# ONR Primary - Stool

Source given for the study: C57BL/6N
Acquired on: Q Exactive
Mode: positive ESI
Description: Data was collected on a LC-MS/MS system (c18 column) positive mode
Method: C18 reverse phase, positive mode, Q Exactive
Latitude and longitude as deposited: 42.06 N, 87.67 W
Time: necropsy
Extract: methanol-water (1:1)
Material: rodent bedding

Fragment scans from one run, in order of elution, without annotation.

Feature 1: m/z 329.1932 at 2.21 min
53.9676=1;137.0593=11;147.0440=3;301.1066=10;329.1929=100

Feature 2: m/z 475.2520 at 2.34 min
131.0215=1;147.0437=1;151.0392=1;205.0475=1;218.0554=4;219.0626=2;248.0665=2;274.9473=1;294.2138=1;363.1994=1;445.2403=12;446.2425=1;457.1538=1;475.2531=100

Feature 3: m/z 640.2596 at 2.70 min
91.0542=4;93.0336=6;149.0599=25;177.0541=25;181.0858=20;182.0929=4;189.0909=16;191.0692=6;192.0778=5;205.0493=4;207.0654=40;209.0807=100;210.0872=13;355.1150=10

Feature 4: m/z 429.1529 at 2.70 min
137.0596=22;187.0754=14;231.0645=23;249.0903=25;277.0858=69;279.1005=20;294.0874=10;296.1043=19;305.0793=12;309.1114=100;310.1152=9;311.1269=15;337.1066=40;429.1527=13

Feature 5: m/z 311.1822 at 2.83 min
137.0596=30;149.0598=10;177.0544=6;178.0576=4;187.0752=5;219.0810=4;223.0427=3;247.0759=4;251.1077=5;279.0647=5;279.1006=12;280.1065=2;283.0967=5;311.1817=100

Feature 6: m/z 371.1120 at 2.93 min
137.0597=74;149.0597=31;151.0390=50;167.0701=43;217.0853=24;247.0742=30;264.0773=23;265.0855=24;279.1004=57;307.0949=35;311.1273=24;339.1218=100;353.1000=30;371.1098=67

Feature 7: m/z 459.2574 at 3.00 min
86.0964=3;137.0597=2;145.0283=5;146.0316=2;177.0544=19;178.0576=9;202.0594=15;205.0473=31;264.0599=25;307.0963=4;339.1226=4;367.1170=3;397.1274=2;459.2567=100

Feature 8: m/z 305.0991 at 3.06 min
69.8818=4;123.0448=6;177.0535=5;200.0576=5;231.0653=8;287.1255=6;305.0988=100

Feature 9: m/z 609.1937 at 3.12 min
137.0596=8;145.0261=45;163.0395=20;175.0368=36;177.0548=10;179.0974=5;183.1492=5;205.0469=100;260.0661=19;303.8695=5;337.8095=5;343.2799=5;487.1536=36;609.1923=69

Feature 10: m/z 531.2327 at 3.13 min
145.0284=2;162.0554=2;163.0388=31;205.0475=4;208.0613=2;307.0952=2;308.0662=7;323.0905=20;324.0951=2;336.0612=3;351.0861=100;352.0893=11;425.1225=13;495.1288=2

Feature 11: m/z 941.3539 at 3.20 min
72.0807=1;145.0282=15;177.0544=100;178.0576=4;248.1273=4;265.1545=19;339.1069=2;493.6846=1;823.9449=1

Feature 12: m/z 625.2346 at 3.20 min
85.0282=1;151.0387=3;175.0364=92;176.0394=4;177.0531=2;204.0385=2;205.0465=2;317.0655=4;413.1212=1;428.1440=10;429.1476=1;463.1834=100;464.1870=12;625.2329=66
